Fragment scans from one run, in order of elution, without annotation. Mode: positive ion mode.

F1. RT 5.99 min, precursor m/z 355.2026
strong (>30%): 107.0703
medium (5-30%): 296.2925 187.0266 124.9943 89.0571 275.2661 93.0704 89.0783 113.1358 237.0814 108.0788 261.2244 221.2126 335.2524 247.1679 263.2374 205.0376 245.1575 85.0980 247.2370 291.8585
weak (<5%): 247.0933 269.2101 330.0681 191.1084 277.2675 201.1211 235.0614

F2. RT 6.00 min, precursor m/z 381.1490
strong (>30%): 301.2061 261.1742 319.2141 363.1545 279.1810 225.1479
medium (5-30%): 302.2038 283.1953 243.1688 262.1710 379.2469 167.0222 335.2068 241.1473 359.0579 379.0308 260.1580 277.1706 245.1085 320.2256 209.0636 287.1917 281.1736 319.1138 299.1960 299.2608 192.8763 250.0780

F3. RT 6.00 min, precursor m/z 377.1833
strong (>30%): 297.2383 298.2473
medium (5-30%): 282.1050 339.3097 343.1906 158.1099 227.2799 93.0688 194.9067 326.1505 366.0398 357.2213 371.1102 135.1186 263.0648 352.1706 370.7949 296.8737 247.0781 357.6993 109.1005 346.8672 297.7376

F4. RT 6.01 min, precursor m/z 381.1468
strong (>30%): 301.2025 261.1717 283.1955 319.2217 363.1490 241.1481
medium (5-30%): 259.1581 264.9207 269.9233 320.2228 341.7098 279.1826 333.2631 127.1436 365.1384 379.2292 223.1402 175.0250 243.1661 319.1186 272.8389 103.0738 261.2258 246.9058 249.1344 307.1484 277.1807 332.6590

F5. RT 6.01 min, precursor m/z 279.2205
strong (>30%): 123.1159 95.0841 109.1034 81.0664 195.1418 167.1077 127.0762 224.1662 223.1954 101.0585 175.1467 245.2242 197.1275 151.1517
medium (5-30%): 218.1141 262.2236 197.1540 261.2208 277.1736 173.1331 151.1374 243.8415 247.1122

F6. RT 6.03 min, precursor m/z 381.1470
strong (>30%): 301.2035 319.2157 363.1584 243.1585 259.1548
medium (5-30%): 195.1547 228.1514 112.9616 369.6997 159.0217 285.1032 287.1870 329.2767 337.2206 277.1762 308.8569 191.0371 299.1444 203.1375 181.0965 172.9446 289.1606 261.3010 355.2235 223.1429 325.0999 262.1712 275.0881

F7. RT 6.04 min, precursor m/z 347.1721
strong (>30%): 267.2262
medium (5-30%): 345.2353 281.1514 133.0875 268.2307 334.3787 85.0985 335.0683 165.0807 320.8742 279.0514 339.1792 163.1073 223.1318 331.2094 228.1879 327.8985 347.1755 321.0286 328.2684 329.2490
weak (<5%): 330.8824

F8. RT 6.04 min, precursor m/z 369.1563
strong (>30%): 142.9375 367.1472
medium (5-30%): 194.9129 269.1631 358.7066 162.0134 285.0296 328.9156 322.3142 367.2752 351.2251 367.1930 351.1899 323.3040 290.1493 315.8397 85.0252

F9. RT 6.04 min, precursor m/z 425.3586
strong (>30%): 322.3098
medium (5-30%): 323.3096 342.2629 341.2664 381.1884 383.1598 343.2671 400.1764 405.8590 351.0126 370.1544 386.0302 89.0567 407.0148 356.2161 403.2498 291.8434 291.1959 360.2872 95.0820 324.3106 194.0532 403.1674 362.8592 369.1671 321.2229 134.9985 287.1822

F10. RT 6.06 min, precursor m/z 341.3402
strong (>30%): 163.0743 296.2929
medium (5-30%): 105.0326 297.2951
weak (<5%): 164.0747

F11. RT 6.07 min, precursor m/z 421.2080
strong (>30%): 341.2657
medium (5-30%): 342.2686 419.1776

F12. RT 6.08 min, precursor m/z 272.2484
strong (>30%): 255.2279 254.2466
medium (5-30%): 270.3194 211.2073 95.0861 256.2325 255.1902 97.0984 109.0999 255.0188

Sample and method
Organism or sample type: Homo sapiens
MS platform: maXis
Material: facial skin swab
Method: C18 reverse phase, ESI positive, maXis
Clinical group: healthy
Extract: ethanol-water 1:1
Project: Shiseido skin samples
Repository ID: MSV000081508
